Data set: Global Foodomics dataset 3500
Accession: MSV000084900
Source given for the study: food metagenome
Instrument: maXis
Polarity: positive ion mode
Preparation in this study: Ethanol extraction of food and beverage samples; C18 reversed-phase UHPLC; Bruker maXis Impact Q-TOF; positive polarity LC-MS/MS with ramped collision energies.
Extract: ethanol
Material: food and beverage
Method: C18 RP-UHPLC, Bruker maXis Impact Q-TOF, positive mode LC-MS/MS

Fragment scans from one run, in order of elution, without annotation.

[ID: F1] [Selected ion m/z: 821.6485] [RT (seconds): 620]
peak	M/Z	I(rel)
1	821.6473	100
2	309.2784	3
3	190.9027	2
4	764.5194	2
5	184.0692	2
6	310.2827	1

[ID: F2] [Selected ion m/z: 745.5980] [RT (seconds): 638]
peak	M/Z	I(rel)
1	745.5955	100
2	117.0904	6
3	743.4869	4
4	743.7411	4
5	190.8989	3
6	605.5428	3
7	108.0857	2
8	744.0026	2

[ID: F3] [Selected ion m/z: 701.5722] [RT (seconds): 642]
peak	M/Z	I(rel)
1	701.5698	100
2	699.4645	5
3	203.0494	3
4	190.9073	3
5	698.9442	2

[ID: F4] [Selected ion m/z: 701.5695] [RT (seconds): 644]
peak	M/Z	I(rel)
1	701.5685	100
2	203.0522	5
3	699.4718	4
4	365.1132	2
5	309.2763	2
6	190.9007	2
7	698.9589	2

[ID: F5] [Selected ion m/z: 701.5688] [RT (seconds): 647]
peak	M/Z	I(rel)
1	701.5708	100
2	699.4622	3
3	203.0548	2
4	698.4910	2
5	365.1039	1

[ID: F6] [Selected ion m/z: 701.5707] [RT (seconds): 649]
peak	M/Z	I(rel)
1	701.5699	100
2	699.4686	4
3	203.0539	2
4	698.4866	2
5	698.9973	1
6	365.1074	1

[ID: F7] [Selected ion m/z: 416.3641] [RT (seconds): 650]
peak	M/Z	I(rel)
1	151.0753	100
2	416.3654	27
3	191.1060	18
4	152.0809	17
5	150.0667	16
6	177.0905	8
7	205.1222	4
8	164.0802	2
9	123.0799	2
10	122.0709	2
11	178.0927	2

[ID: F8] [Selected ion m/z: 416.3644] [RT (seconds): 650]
peak	M/Z	I(rel)
1	151.0752	100
2	416.3647	23
3	150.0672	17
4	152.0797	15
5	191.1056	13
6	177.0907	5
7	192.1117	2
8	123.0786	2
9	135.0806	2

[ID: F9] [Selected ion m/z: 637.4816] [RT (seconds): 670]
peak	M/Z	I(rel)
1	637.4815	100
2	339.2837	4

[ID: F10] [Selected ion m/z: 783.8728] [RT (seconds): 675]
peak	M/Z	I(rel)
1	783.8715	100
2	467.3097	7
3	780.7753	7
4	496.3275	5
5	747.2379	5
6	737.4978	5
7	380.2506	4
8	780.5231	4
9	215.1452	3
10	525.3416	3
11	554.3672	3
12	309.2820	3
13	554.8788	3
14	400.2671	3
15	467.8160	3
16	496.8297	3
17	780.2604	3
18	409.2635	3
19	641.4398	3
20	389.2590	3
21	438.2771	3
22	563.3795	3
23	719.9847	2
24	574.3939	2

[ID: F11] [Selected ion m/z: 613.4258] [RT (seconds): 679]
peak	M/Z	I(rel)
1	613.4275	100
2	611.4181	21

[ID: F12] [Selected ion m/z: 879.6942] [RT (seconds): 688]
peak	M/Z	I(rel)
1	879.6895	100
2	312.2992	2
3	309.2768	2
4	877.5726	2
5	311.2933	2
6	310.2809	1

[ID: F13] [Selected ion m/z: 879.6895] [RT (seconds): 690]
peak	M/Z	I(rel)
1	879.6888	100
2	309.2807	2
3	312.2931	2
4	639.4990	1
5	640.5081	1
6	877.5858	1
7	311.2836	1
8	641.4977	1
9	80.9489	1
10	877.6659	1

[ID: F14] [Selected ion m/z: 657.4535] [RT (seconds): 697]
peak	M/Z	I(rel)
1	657.4541	100
2	655.4359	23
3	655.6819	4

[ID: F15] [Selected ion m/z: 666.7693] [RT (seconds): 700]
peak	M/Z	I(rel)
1	666.7704	100
2	622.0226	16
3	651.4409	8
4	663.4694	8
5	533.3271	8
6	135.0027	7

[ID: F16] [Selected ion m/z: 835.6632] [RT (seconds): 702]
peak	M/Z	I(rel)
1	835.6638	100
2	832.2411	5
3	832.5726	4
4	833.5669	4
5	832.9060	3
6	639.4969	2
7	309.2818	2
8	833.2459	1
9	311.2845	1
10	640.4990	1
11	783.8669	1
12	784.5428	1

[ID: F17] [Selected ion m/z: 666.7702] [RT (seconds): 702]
peak	M/Z	I(rel)
1	666.7704	100
2	651.7593	11
3	417.2486	11
4	158.9677	11
5	649.4120	10
6	135.0000	9

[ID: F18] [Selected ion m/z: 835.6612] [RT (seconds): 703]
peak	M/Z	I(rel)
1	835.6625	100
2	833.5555	5
3	832.2330	3
4	832.9043	2
5	832.5717	2
6	833.2472	1
7	311.2882	1
8	216.9240	1

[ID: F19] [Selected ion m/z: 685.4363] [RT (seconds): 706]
peak	M/Z	I(rel)
1	685.4359	100
2	685.2629	1

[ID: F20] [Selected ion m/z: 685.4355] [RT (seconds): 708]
peak	M/Z	I(rel)
1	685.4357	100

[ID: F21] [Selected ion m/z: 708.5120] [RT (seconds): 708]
peak	M/Z	I(rel)
1	607.3910	100
2	551.3291	83
3	663.4514	81
4	495.2659	63
5	608.3950	43
6	664.4573	43
7	552.3319	31
8	496.2680	19
9	439.2055	12
10	665.4621	10
11	609.3958	8
12	553.3378	7
13	440.2099	3
14	497.2785	3
15	666.4626	2
16	705.4724	2

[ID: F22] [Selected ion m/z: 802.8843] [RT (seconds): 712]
peak	M/Z	I(rel)
1	802.8859	100
2	467.3095	11
3	438.2852	10
4	496.3361	10
5	505.3351	7
6	467.8152	6
7	554.8732	6
8	496.8271	6
9	583.8873	5
10	525.3430	5
11	583.3996	5
12	795.5418	4

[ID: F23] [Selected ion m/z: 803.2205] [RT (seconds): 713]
peak	M/Z	I(rel)
1	803.2188	100
2	525.3524	6
3	438.2855	6
4	467.3043	5
5	496.8447	5
6	737.5025	5
7	438.7884	4
8	409.2656	4
9	380.2464	4
10	429.2817	4
11	525.8546	3
12	467.8065	3
13	679.4524	3
14	795.5425	3
15	447.2957	3
16	641.4268	3
17	247.8293	3

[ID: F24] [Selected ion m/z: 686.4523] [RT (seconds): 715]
peak	M/Z	I(rel)
1	686.4501	100
2	671.1097	5
3	671.4573	4
4	591.3765	4
5	539.3449	4
6	475.2898	4
7	615.4957	4
8	510.3275	4
9	481.3042	4

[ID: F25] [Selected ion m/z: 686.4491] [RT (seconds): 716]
peak	M/Z	I(rel)
1	686.4485	100
2	615.4991	21
3	616.4993	14
4	423.7708	6
5	365.2276	6
6	683.4200	5
7	684.4387	5
8	617.5007	5
9	671.7888	5

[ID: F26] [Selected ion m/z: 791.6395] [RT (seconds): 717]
peak	M/Z	I(rel)
1	791.6389	100
2	789.5402	31
3	788.5203	2

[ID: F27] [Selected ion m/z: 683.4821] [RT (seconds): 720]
peak	M/Z	I(rel)
1	615.4963	100
2	616.4968	38
3	617.4968	9
4	615.3932	5
5	90.9787	4
6	438.2917	3
7	615.3497	3

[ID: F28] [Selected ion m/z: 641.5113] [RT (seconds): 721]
peak	M/Z	I(rel)
1	641.5141	100
2	640.4009	6

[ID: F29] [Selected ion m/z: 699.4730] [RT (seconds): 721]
peak	M/Z	I(rel)
1	641.5086	100
2	642.5137	73
3	699.4641	67
4	309.2784	46
5	80.9461	31
6	82.9455	22
7	696.4662	15

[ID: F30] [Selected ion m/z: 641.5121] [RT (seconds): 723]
peak	M/Z	I(rel)
1	641.5118	100
2	639.4019	9

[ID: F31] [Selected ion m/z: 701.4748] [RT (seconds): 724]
peak	M/Z	I(rel)
1	701.4836	100
2	641.5132	26
3	699.4656	25
4	80.9488	19
5	642.5231	11
6	698.4592	7
7	690.1337	4
8	643.5255	4

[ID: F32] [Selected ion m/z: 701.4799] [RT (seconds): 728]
peak	M/Z	I(rel)
1	701.4789	100
2	641.5114	34
3	699.4656	25
4	642.5184	10
5	80.9480	5
6	698.9470	4
7	82.9455	4
8	643.5226	4
9	690.1198	4
10	316.2068	4
11	481.3156	3

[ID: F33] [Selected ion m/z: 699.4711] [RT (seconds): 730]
peak	M/Z	I(rel)
1	641.5092	100
2	699.4684	39
3	309.2766	31
4	642.5162	30
5	80.9487	19
6	310.2892	14
7	681.2021	11
8	133.0835	10
9	496.8342	9
10	643.5107	9
11	82.9458	9
12	697.4556	8

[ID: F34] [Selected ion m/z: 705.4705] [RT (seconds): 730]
peak	M/Z	I(rel)
1	641.5112	100
2	705.4639	60
3	702.4837	44
4	703.4827	33
5	642.5154	29
6	703.2244	26
7	702.9717	18
8	703.7200	11
9	703.9609	8
10	641.4374	7
11	701.4877	6
12	690.4618	5
13	90.9781	4
14	82.9492	4

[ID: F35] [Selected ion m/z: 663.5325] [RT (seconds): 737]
peak	M/Z	I(rel)
1	663.5331	100
2	463.3562	74
3	464.3600	21
4	661.4514	3
5	465.3616	3
6	661.0433	3
7	226.9543	3

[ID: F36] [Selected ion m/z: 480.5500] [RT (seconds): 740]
peak	M/Z	I(rel)
1	480.5526	100
2	135.0022	8
3	478.5321	7

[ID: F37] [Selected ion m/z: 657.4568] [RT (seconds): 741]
peak	M/Z	I(rel)
1	657.4532	100
2	655.4406	21
3	459.3266	3

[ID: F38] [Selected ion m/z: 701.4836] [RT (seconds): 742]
peak	M/Z	I(rel)
1	701.4806	100
2	699.4584	15
3	698.4517	5
4	135.0048	5
5	467.3070	4

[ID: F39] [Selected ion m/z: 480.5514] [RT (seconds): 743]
peak	M/Z	I(rel)
1	480.5509	100
2	135.0043	8

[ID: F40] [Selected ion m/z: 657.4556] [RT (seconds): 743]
peak	M/Z	I(rel)
1	657.4547	100
2	655.4401	23
3	135.0035	4

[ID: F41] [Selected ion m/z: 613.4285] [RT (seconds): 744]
peak	M/Z	I(rel)
1	613.4302	100
2	611.4109	27
3	135.0038	5

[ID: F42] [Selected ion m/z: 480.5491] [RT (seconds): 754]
peak	M/Z	I(rel)
1	480.5488	100
2	135.0046	4
3	478.5387	4

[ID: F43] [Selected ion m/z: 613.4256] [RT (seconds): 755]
peak	M/Z	I(rel)
1	613.4278	100
2	611.4089	20
3	611.8911	5
4	135.0027	4

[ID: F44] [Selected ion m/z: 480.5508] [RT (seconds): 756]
peak	M/Z	I(rel)
1	480.5499	100
2	478.5103	6

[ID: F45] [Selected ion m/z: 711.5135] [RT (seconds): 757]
peak	M/Z	I(rel)
1	643.5280	100
2	644.5316	48
3	645.5365	10
4	327.2347	3
5	90.9789	2
6	643.4146	2

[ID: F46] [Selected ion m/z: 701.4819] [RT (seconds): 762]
peak	M/Z	I(rel)
1	701.4813	100
2	699.4675	21
3	643.5305	4
4	698.9740	4
5	698.6652	3

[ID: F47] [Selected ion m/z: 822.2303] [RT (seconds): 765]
peak	M/Z	I(rel)
1	822.2302	100
2	679.4577	8
3	820.5613	7
4	819.6107	7
5	467.3077	7
6	438.2886	5
7	496.8210	5
8	820.2594	5
9	409.2640	4
10	737.4937	4
11	496.3257	4
12	795.5463	3
13	244.1635	3

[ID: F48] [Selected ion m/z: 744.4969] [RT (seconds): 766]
peak	M/Z	I(rel)
1	744.4913	100
2	617.5104	16
3	728.8330	15
4	741.5118	12
5	729.2368	11
6	742.5314	11
7	729.4914	10
8	728.7397	9

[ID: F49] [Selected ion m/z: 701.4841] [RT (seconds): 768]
peak	M/Z	I(rel)
1	701.4796	100
2	699.4578	16
3	643.5297	11
4	698.4448	4
5	699.2724	4

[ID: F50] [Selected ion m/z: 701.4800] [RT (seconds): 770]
peak	M/Z	I(rel)
1	701.4788	100
2	699.4677	31
3	643.5348	7
4	698.4461	6
5	699.3276	5

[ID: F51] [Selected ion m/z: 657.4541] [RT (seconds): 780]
peak	M/Z	I(rel)
1	657.4550	100
2	655.4399	21

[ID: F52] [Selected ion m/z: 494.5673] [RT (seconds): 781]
peak	M/Z	I(rel)
1	494.5647	100
2	492.5478	12
3	158.9635	10
4	135.0071	5
5	336.8071	5
6	270.3118	5

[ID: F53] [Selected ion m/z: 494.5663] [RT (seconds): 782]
peak	M/Z	I(rel)
1	494.5675	100
2	492.5563	11
3	426.7989	7
4	132.9854	6
5	336.7981	5
6	158.9611	5
7	190.9011	4

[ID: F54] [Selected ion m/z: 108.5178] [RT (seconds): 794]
peak	M/Z	I(rel)
1	99.9482	100
2	90.9482	33
3	57.9387	31
4	96.0102	27
5	102.9555	22
6	101.9448	21
7	106.0159	20
8	97.0088	19
9	88.0055	17
10	87.0044	17
11	72.9375	15
